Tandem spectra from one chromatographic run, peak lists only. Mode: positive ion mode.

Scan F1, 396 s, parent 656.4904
[81.0270,18] [101.0930,13] [115.1078,59] [117.0887,19] [118.0932,11] [173.1517,100] [175.1322,12] [185.1320,37]
[214.1532,64] [231.2001,19] [233.1671,16] [234.1680,11] [243.1772,46] [272.1981,14] [272.7003,15] [330.2423,12]
[337.1092,29] [338.1076,64] [339.1029,15] [445.3211,17] [487.3268,12] [654.5405,12]

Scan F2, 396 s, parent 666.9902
[108.0817,32] [117.0872,100] [137.1041,45] [173.1497,41] [175.1324,29] [195.1487,21] [214.1502,36] [227.2060,24]
[232.2068,22] [233.1815,25] [291.2205,31] [325.2013,22] [495.2641,34] [496.2737,18] [551.3196,24] [552.3299,26]
[607.3932,51] [608.3976,33] [663.4598,40] [663.5246,23] [664.4680,47] [665.4535,23]

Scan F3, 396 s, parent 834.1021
[87.0409,25] [117.0877,94] [157.1031,42] [157.1197,33] [173.1519,30] [177.1170,26] [186.1222,100] [214.1518,29]
[215.1485,33] [233.1779,55] [244.1658,71] [273.1865,67] [291.2196,27] [302.2115,37] [389.2527,64] [447.2988,40]
[503.3181,31] [505.3376,53] [506.3365,30] [563.3721,40] [621.4159,66] [679.4548,42]

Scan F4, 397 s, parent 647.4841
[99.0763,2] [101.0901,2] [115.0692,4] [115.1071,20] [116.1112,2] [117.0877,33] [157.1203,3] [159.1337,2]
[173.1522,18] [174.1466,2] [175.1313,17] [176.1326,3] [215.1601,2] [233.1748,9] [234.1775,3] [283.2663,2]
[291.2119,4] [337.1049,100] [338.1093,8] [523.3872,2] [645.5088,2]

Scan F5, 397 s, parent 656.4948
[115.1088,55] [117.0854,24] [159.1361,15] [173.1507,100] [174.1533,12] [175.1302,20] [185.1339,58] [214.1546,63]
[231.1969,40] [233.1740,21] [243.1766,30] [255.1554,15] [264.1669,13] [272.1986,40] [337.1012,22] [338.1116,43]
[339.1061,14] [347.2843,13] [388.7880,14] [399.3210,13] [429.2779,13] [601.4233,15]

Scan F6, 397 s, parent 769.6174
[87.0429,4] [115.0707,6] [117.0938,10] [155.1013,5] [185.1483,4] [213.0027,5] [281.2298,4] [285.2784,4]
[291.2187,5] [307.2461,7] [309.2209,6] [309.2813,4] [339.2289,4] [349.2625,4] [405.2641,4] [465.2585,4]
[506.3456,5] [592.4677,5] [765.5020,5] [766.5075,4] [767.5974,67] [769.6158,100]

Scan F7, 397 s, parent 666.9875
[108.0814,52] [115.1068,28] [117.0897,79] [137.1058,20] [157.1226,22] [173.1518,91] [175.1318,42] [176.1373,31]
[231.1982,26] [233.1698,19] [243.1722,46] [272.1964,40] [365.1325,51] [551.3221,34] [552.3324,24] [553.3253,17]
[607.3881,52] [608.4044,32] [663.4566,89] [664.4648,92] [665.4647,58] [666.9877,100]

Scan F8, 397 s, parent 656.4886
[81.0257,19] [101.0947,22] [115.1069,49] [117.0891,21] [173.1524,100] [174.1560,17] [175.1273,19] [185.1334,46]
[214.1539,62] [231.1968,38] [233.1726,12] [243.1765,46] [244.1834,19] [272.1965,35] [272.6951,15] [289.2386,20]
[330.2376,12] [337.1004,20] [338.1089,15] [339.1104,33] [377.1982,12] [485.3422,13]

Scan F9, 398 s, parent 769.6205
[108.0847,4] [157.1203,4] [166.1289,6] [173.1133,3] [175.1294,4] [186.1219,3] [206.1416,3] [210.9879,3]
[215.1446,3] [253.8394,4] [298.1484,3] [309.2745,3] [416.2747,3] [425.2018,3] [493.6855,3] [528.9067,3]
[710.0153,3] [765.5848,4] [766.5970,7] [767.5181,3] [767.6027,51] [769.6176,100]

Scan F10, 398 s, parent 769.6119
[99.0400,2] [111.0616,2] [115.0698,3] [117.0866,2] [157.1208,2] [166.1247,4] [175.1332,6] [181.0430,3]
[198.9840,3] [283.2603,3] [284.2718,4] [308.2635,4] [337.1039,4] [366.7784,3] [371.2441,3] [526.3322,2]
[599.9846,2] [750.0771,3] [765.5765,2] [766.5852,3] [767.5984,45] [769.6157,100]

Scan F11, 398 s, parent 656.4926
[81.0273,33] [115.1097,42] [117.0882,30] [173.1523,100] [175.1337,29] [177.1116,11] [185.1316,33] [214.1543,55]
[231.1859,14] [233.1763,11] [243.1758,33] [272.1959,30] [281.2454,16] [289.2485,13] [301.2182,16] [307.2657,17]
[337.1017,18] [338.1060,34] [339.1140,18] [506.1637,11] [635.0199,11] [653.4692,15]

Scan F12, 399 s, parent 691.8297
[81.0273,22] [99.0756,29] [101.0897,39] [108.0804,72] [117.0870,100] [137.1062,35] [157.1192,63] [175.1296,81]
[186.1266,35] [195.1459,31] [195.8008,46] [205.1927,23] [214.1548,49] [215.1469,42] [215.1801,23] [224.1679,27]
[233.1746,87] [243.1775,31] [273.1867,30] [302.2104,28] [371.2406,24] [621.4417,27]

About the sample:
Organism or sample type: Homo sapiens
Instrument: maXis
Sample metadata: clinical group: healthy; material: skin
Title: DrugMetabolism
